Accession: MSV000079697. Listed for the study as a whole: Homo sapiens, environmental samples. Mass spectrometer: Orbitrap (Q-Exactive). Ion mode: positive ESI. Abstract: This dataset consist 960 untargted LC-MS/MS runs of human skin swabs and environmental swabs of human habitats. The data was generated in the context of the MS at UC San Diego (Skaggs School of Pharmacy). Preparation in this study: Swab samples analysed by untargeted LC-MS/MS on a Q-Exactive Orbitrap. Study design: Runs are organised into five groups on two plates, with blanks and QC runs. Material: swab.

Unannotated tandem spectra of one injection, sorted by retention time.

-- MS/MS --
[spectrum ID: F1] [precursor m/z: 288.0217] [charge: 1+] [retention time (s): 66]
#m/z | rel_int
84.9610 | 9
123.0456 | 14
135.0458 | 15
139.0407 | 11
182.1566 | 9
192.0361 | 11
215.0498 | 5
217.0649 | 16
235.0781 | 9
243.0488 | 9
246.9986 | 21
261.0543 | 100
264.9799 | 5
265.0049 | 67
266.0127 | 7
270.0150 | 9
271.1219 | 6
279.0648 | 37
288.0210 | 12

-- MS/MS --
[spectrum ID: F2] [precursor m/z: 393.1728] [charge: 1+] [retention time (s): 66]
#m/z | rel_int
149.0233 | 8
150.0268 | 4
151.0410 | 1
188.0732 | 2
361.1462 | 13
362.1566 | 2
393.1726 | 100

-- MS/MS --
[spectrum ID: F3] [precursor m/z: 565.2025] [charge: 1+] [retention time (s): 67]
#m/z | rel_int
146.0602 | 18
188.0704 | 100
189.0766 | 12
205.0971 | 38

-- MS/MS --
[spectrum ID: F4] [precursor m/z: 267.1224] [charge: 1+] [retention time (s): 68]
#m/z | rel_int
75.0647 | 2
91.0554 | 2
95.0502 | 2
95.0869 | 3
99.0449 | 4
105.0713 | 2
107.0867 | 2
109.0660 | 2
110.0726 | 2
120.0810 | 21
121.0662 | 2
121.0853 | 3
123.0819 | 5
125.0974 | 2
136.0630 | 5
141.0919 | 2
166.0863 | 37
167.0916 | 3
207.1041 | 2
209.0818 | 5
216.8935 | 2
221.1306 | 3
244.8892 | 2
262.9713 | 8
267.1252 | 100

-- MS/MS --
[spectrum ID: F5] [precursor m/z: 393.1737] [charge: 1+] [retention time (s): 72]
#m/z | rel_int
92.0844 | 1
120.0820 | 1
149.0233 | 12
150.0157 | 1
150.0286 | 6
151.0296 | 1
151.0408 | 2
167.0353 | 1
303.0903 | 2
304.0937 | 2
361.1459 | 5
362.1552 | 1
393.1726 | 100

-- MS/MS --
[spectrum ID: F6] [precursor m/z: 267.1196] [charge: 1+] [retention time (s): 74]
#m/z | rel_int
77.0562 | 13
81.0712 | 20
84.0821 | 17
84.9616 | 15
85.0658 | 14
91.9248 | 14
95.0501 | 14
95.0867 | 20
99.0454 | 59
101.0611 | 15
109.0661 | 26
110.0725 | 14
120.0822 | 22
121.0663 | 23
123.0449 | 21
123.0821 | 30
136.0633 | 28
137.0611 | 14
151.0777 | 16
161.0978 | 19
162.0923 | 21
166.0881 | 28
189.2238 | 15
209.0799 | 48
209.1196 | 28
220.8835 | 16
234.0626 | 16
244.8881 | 33
245.0102 | 100
249.1131 | 20
249.1508 | 18
251.1291 | 15

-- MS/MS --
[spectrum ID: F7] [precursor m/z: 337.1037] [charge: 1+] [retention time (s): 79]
#m/z | rel_int
85.9236 | 22
89.0606 | 25
91.9976 | 22
99.0453 | 31
108.8429 | 26
120.0822 | 100
184.1714 | 44
240.1293 | 27
279.1482 | 28
280.9197 | 28

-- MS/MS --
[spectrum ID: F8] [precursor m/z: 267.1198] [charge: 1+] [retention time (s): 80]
#m/z | rel_int
75.9940 | 17
81.0709 | 26
89.0610 | 28
95.0503 | 34
95.0865 | 25
99.0454 | 85
107.0868 | 48
109.1024 | 22
110.0725 | 20
119.1366 | 22
123.0454 | 30
123.0817 | 26
125.0608 | 23
127.0763 | 24
133.1021 | 23
136.0637 | 36
167.0706 | 26
167.1086 | 26
189.0930 | 22
191.0707 | 26
199.0298 | 36
209.0135 | 25
209.0801 | 69
216.8939 | 36
227.0251 | 26
231.1415 | 42
244.8888 | 42
245.0141 | 100
249.1142 | 34
249.1523 | 29

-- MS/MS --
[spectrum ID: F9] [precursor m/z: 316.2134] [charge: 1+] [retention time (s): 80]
#m/z | rel_int
84.0821 | 10
85.0295 | 4
85.0661 | 5
86.0978 | 13
87.0454 | 16
95.0505 | 5
99.0454 | 5
102.0928 | 3
113.0720 | 4
115.0404 | 4
116.0723 | 13
130.1603 | 5
139.0398 | 4
142.1239 | 5
149.0618 | 26
150.0630 | 21
155.0712 | 7
159.0670 | 20
159.0785 | 12
175.0995 | 5
176.0917 | 18
200.1061 | 15
214.1460 | 3
216.1229 | 80
217.1297 | 11
300.1953 | 15
316.2116 | 100

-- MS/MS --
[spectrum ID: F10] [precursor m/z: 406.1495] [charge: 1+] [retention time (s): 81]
#m/z | rel_int
87.0451 | 5
104.0712 | 25
123.0458 | 13
139.0408 | 5
147.0451 | 5
151.0390 | 59
165.0563 | 4
285.0802 | 4
303.0861 | 100
304.0884 | 19

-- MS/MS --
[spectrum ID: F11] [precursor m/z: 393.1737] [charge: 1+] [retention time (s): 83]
#m/z | rel_int
123.0451 | 1
136.0768 | 1
149.0234 | 12
150.0155 | 1
150.0266 | 8
151.0404 | 2
152.0441 | 1
167.0355 | 2
168.0387 | 1
191.7681 | 1
303.0914 | 3
304.0943 | 3
333.9233 | 1
361.1466 | 4
393.1728 | 100

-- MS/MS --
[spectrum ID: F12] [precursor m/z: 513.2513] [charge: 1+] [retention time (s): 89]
#m/z | rel_int
84.0825 | 1
119.0411 | 1
129.8303 | 1
461.9277 | 2
513.2516 | 100

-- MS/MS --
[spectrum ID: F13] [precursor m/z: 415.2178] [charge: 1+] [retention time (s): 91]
#m/z | rel_int
81.0347 | 5
86.0979 | 5
87.0452 | 10
89.0613 | 50
97.0300 | 27
109.0303 | 13
110.0727 | 4
125.0609 | 5
127.0409 | 38
129.0563 | 4
133.0878 | 62
141.0565 | 7
151.0989 | 13
153.0570 | 24
171.0676 | 13
185.0663 | 6
185.0839 | 40
215.0950 | 100
216.0978 | 12
229.1111 | 18
259.1229 | 14

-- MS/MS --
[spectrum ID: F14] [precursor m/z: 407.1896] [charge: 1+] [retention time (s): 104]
#m/z | rel_int
86.0980 | 1
110.0727 | 1
123.0458 | 2
124.0402 | 1
125.0612 | 1
137.0608 | 2
139.0406 | 2
151.0404 | 2
167.0724 | 1
184.0763 | 1
185.0824 | 1
304.0938 | 1
347.1676 | 12
348.1386 | 1
348.1785 | 3
375.1696 | 3
376.1706 | 1
407.1884 | 100

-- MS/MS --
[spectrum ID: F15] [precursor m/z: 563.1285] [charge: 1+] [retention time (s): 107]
#m/z | rel_int
98.9769 | 14
116.9872 | 9
137.0597 | 23
139.0407 | 13
143.0016 | 16
158.9967 | 28
161.0120 | 16
170.9988 | 10
177.0070 | 17
185.0121 | 27
185.0834 | 14
189.0088 | 6
201.0101 | 10
203.0225 | 17
219.0175 | 38
237.0275 | 26
259.0503 | 6
268.0746 | 11
283.0527 | 10
287.0468 | 4
295.0537 | 10
301.0590 | 13
313.0656 | 14
351.0660 | 12
385.0875 | 7
403.0906 | 24
427.0909 | 17
445.1102 | 8
517.1228 | 100
518.1268 | 26
535.1321 | 19

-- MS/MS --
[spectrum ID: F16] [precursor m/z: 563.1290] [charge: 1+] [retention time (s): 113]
#m/z | rel_int
98.9769 | 12
143.0034 | 8
158.9964 | 21
161.0140 | 10
167.0711 | 5
170.9990 | 9
177.0069 | 16
185.0127 | 12
189.0099 | 8
198.0876 | 13
201.0102 | 10
203.0252 | 7
219.0210 | 30
237.0282 | 20
259.0530 | 7
283.0537 | 7
287.0456 | 4
295.0541 | 12
301.0641 | 7
313.0590 | 16
333.0524 | 5
351.0666 | 9
385.0879 | 7
403.0913 | 30
404.1014 | 7
427.0912 | 21
445.1104 | 9
517.0526 | 5
517.1223 | 100
518.1266 | 25
535.1318 | 17
563.1257 | 14

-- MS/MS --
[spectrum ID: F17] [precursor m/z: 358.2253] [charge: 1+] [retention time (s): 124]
#m/z | rel_int
77.0059 | 10
89.0602 | 7
95.0164 | 34
121.0317 | 5
145.0679 | 26
147.0471 | 23
189.0941 | 100
190.0962 | 14
197.1171 | 6
277.1464 | 49
278.1488 | 11
295.1568 | 14

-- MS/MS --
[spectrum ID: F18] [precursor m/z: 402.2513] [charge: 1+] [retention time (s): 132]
#m/z | rel_int
77.0059 | 17
95.0163 | 48
145.0679 | 100
146.0702 | 10
147.0471 | 44
189.0940 | 33
190.0962 | 5
191.0734 | 8
233.1201 | 22
321.1724 | 40
322.1749 | 11

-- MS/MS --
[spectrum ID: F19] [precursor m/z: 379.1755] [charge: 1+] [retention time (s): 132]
#m/z | rel_int
361.1647 | 18
362.1674 | 4
363.1639 | 1
379.1753 | 100

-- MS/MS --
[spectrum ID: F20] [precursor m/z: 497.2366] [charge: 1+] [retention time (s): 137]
#m/z | rel_int
81.0345 | 1
85.0299 | 1
86.0977 | 1
87.0454 | 1
89.0612 | 3
95.0500 | 1
97.0299 | 1
109.0299 | 2
125.0609 | 1
127.0399 | 1
133.0870 | 2
137.0597 | 11
151.0409 | 1
153.0567 | 2
181.0520 | 2
185.0835 | 3
215.0923 | 1
259.1199 | 1
271.0965 | 6
497.2358 | 100

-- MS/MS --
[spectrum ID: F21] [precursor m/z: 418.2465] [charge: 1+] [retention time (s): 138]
#m/z | rel_int
77.0059 | 31
95.0163 | 56
121.0316 | 7
145.0679 | 59
146.0701 | 5
147.0471 | 100
148.0483 | 8
165.0576 | 7
189.0940 | 27
190.0961 | 4
191.0733 | 15
235.0992 | 9
365.1986 | 14
366.2008 | 4

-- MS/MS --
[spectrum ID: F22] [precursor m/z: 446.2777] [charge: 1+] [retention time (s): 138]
#m/z | rel_int
77.0059 | 18
95.0163 | 48
121.0317 | 8
145.0679 | 51
146.0703 | 5
147.0471 | 100
148.0485 | 9
165.0576 | 9
189.0940 | 28
190.0963 | 4
191.0733 | 19
233.1200 | 4
235.0993 | 13
277.1467 | 4
365.1986 | 26
366.2011 | 8

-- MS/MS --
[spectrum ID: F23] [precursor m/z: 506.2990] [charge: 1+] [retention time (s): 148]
#m/z | rel_int
77.0059 | 27
95.0163 | 37
121.0316 | 6
145.0678 | 20
147.0470 | 100
148.0485 | 8
165.0576 | 5
189.0939 | 10
191.0732 | 24
235.0993 | 6
453.2503 | 4

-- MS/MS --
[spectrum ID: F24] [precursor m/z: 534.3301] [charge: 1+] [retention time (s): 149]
#m/z | rel_int
77.0059 | 15
95.0163 | 40
121.0317 | 8
145.0678 | 21
147.0471 | 100
148.0485 | 8
165.0577 | 8
189.0939 | 11
191.0732 | 27
235.0992 | 8
453.2506 | 8
534.3291 | 4

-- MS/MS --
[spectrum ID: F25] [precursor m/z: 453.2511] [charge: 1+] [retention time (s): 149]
#m/z | rel_int
77.0059 | 29
95.0163 | 100
96.0154 | 5
121.0316 | 12
145.0678 | 23
147.0470 | 97
148.0488 | 8
165.0576 | 10
189.0939 | 8
191.0732 | 13

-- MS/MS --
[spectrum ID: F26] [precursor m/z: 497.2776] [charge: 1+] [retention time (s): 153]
#m/z | rel_int
77.0059 | 31
95.0163 | 99
96.0154 | 5
121.0317 | 13
145.0679 | 25
147.0471 | 100
148.0486 | 9
165.0576 | 9
181.0494 | 8
189.0939 | 9
191.0732 | 16

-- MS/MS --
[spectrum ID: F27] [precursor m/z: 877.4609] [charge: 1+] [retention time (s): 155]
#m/z | rel_int
181.0522 | 1
845.4438 | 1
877.4604 | 100

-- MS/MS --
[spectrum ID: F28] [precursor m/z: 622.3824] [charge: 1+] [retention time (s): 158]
#m/z | rel_int
77.0059 | 16
89.0602 | 5
95.0163 | 48
121.0317 | 9
145.0679 | 23
147.0471 | 100
148.0490 | 8
165.0576 | 10
189.0939 | 11
191.0732 | 31
235.0992 | 12
541.3030 | 4
622.3817 | 5

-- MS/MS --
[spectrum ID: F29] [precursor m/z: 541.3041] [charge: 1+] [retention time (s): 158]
#m/z | rel_int
77.0059 | 32
95.0163 | 100
96.0154 | 5
121.0316 | 13
131.0490 | 4
133.0647 | 18
137.0596 | 72
145.0677 | 23
147.0471 | 100
148.0485 | 9
151.0751 | 7
163.0751 | 39
165.0576 | 10
189.0934 | 10
191.0732 | 18
203.1064 | 5
295.1324 | 14
327.1586 | 22

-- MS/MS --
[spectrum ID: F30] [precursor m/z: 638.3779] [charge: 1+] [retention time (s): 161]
#m/z | rel_int
77.0059 | 30
89.0602 | 5
95.0163 | 44
121.0317 | 6
145.0679 | 21
147.0471 | 100
148.0486 | 8
165.0577 | 5
189.0940 | 9
191.0732 | 27
235.0993 | 9

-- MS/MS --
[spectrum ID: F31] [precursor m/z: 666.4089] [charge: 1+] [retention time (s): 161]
#m/z | rel_int
77.0059 | 14
89.0602 | 5
95.0163 | 55
121.0317 | 10
145.0679 | 24
147.0471 | 100
148.0487 | 8
165.0576 | 12
189.0940 | 11
191.0732 | 33
192.0753 | 4
235.0993 | 11
666.4084 | 5

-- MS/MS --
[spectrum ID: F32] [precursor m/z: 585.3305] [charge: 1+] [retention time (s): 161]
#m/z | rel_int
77.0059 | 25
89.0602 | 5
95.0163 | 100
96.0154 | 6
119.0160 | 4
121.0317 | 13
145.0679 | 22
147.0471 | 100
148.0487 | 8
165.0576 | 11
189.0939 | 8
191.0732 | 21

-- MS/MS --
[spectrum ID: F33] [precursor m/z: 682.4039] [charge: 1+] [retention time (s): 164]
#m/z | rel_int
77.0059 | 25
89.0602 | 7
95.0163 | 49
121.0317 | 7
145.0679 | 21
147.0471 | 100
148.0488 | 8
165.0577 | 6
189.0940 | 9
191.0732 | 28
235.0994 | 9

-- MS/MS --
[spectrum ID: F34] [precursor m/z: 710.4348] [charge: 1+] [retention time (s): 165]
#m/z | rel_int
77.0059 | 15
89.0602 | 6
95.0163 | 56
121.0317 | 10
145.0679 | 22
147.0471 | 100
148.0484 | 7
165.0577 | 12
189.0940 | 10
191.0733 | 33
235.0993 | 12
710.4340 | 5

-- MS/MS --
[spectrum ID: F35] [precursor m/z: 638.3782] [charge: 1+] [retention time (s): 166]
#m/z | rel_int
77.0060 | 18
89.0602 | 12
95.0163 | 56
121.0332 | 10
133.0875 | 5
145.0679 | 21
147.0471 | 100
148.0507 | 8
165.0578 | 10
181.0494 | 8
189.0944 | 6
191.0734 | 34
192.0782 | 4
235.1032 | 10

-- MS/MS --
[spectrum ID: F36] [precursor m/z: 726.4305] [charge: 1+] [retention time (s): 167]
#m/z | rel_int
77.0059 | 21
89.0602 | 8
95.0163 | 55
121.0317 | 9
145.0679 | 19
147.0471 | 100
148.0484 | 7
165.0576 | 8
189.0940 | 8
191.0732 | 28
235.0993 | 10

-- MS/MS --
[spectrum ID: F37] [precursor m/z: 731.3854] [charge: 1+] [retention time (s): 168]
#m/z | rel_int
713.3742 | 5
714.3773 | 2
731.3850 | 100

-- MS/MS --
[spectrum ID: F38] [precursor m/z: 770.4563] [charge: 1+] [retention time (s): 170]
#m/z | rel_int
77.0059 | 18
87.0446 | 4
89.0602 | 9
95.0163 | 61
117.0911 | 4
121.0317 | 10
145.0679 | 20
147.0471 | 100
148.0487 | 8
165.0576 | 10
189.0940 | 8
191.0732 | 30
235.0993 | 10

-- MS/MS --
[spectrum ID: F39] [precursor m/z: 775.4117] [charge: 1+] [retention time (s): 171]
#m/z | rel_int
757.3981 | 4
758.4010 | 2
775.4106 | 100

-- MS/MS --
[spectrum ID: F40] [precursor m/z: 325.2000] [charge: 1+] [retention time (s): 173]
#m/z | rel_int
81.0703 | 5
85.0662 | 6
93.0704 | 6
95.0496 | 7
95.0860 | 6
97.0653 | 5
99.0445 | 14
99.0820 | 4
107.0859 | 9
109.0664 | 8
111.0820 | 6
117.0912 | 11
119.0858 | 4
121.1029 | 6
123.0806 | 9
125.0962 | 10
127.0755 | 5
133.1029 | 6
135.0805 | 5
137.0596 | 10
137.0979 | 5
141.0928 | 5
143.1084 | 4
149.0961 | 6
151.0773 | 5
153.0912 | 5
163.0752 | 6
163.1117 | 7
165.0911 | 5
167.1066 | 4
181.0495 | 12
183.1016 | 4
189.1302 | 4
289.1843 | 4
291.2003 | 7
325.1981 | 100
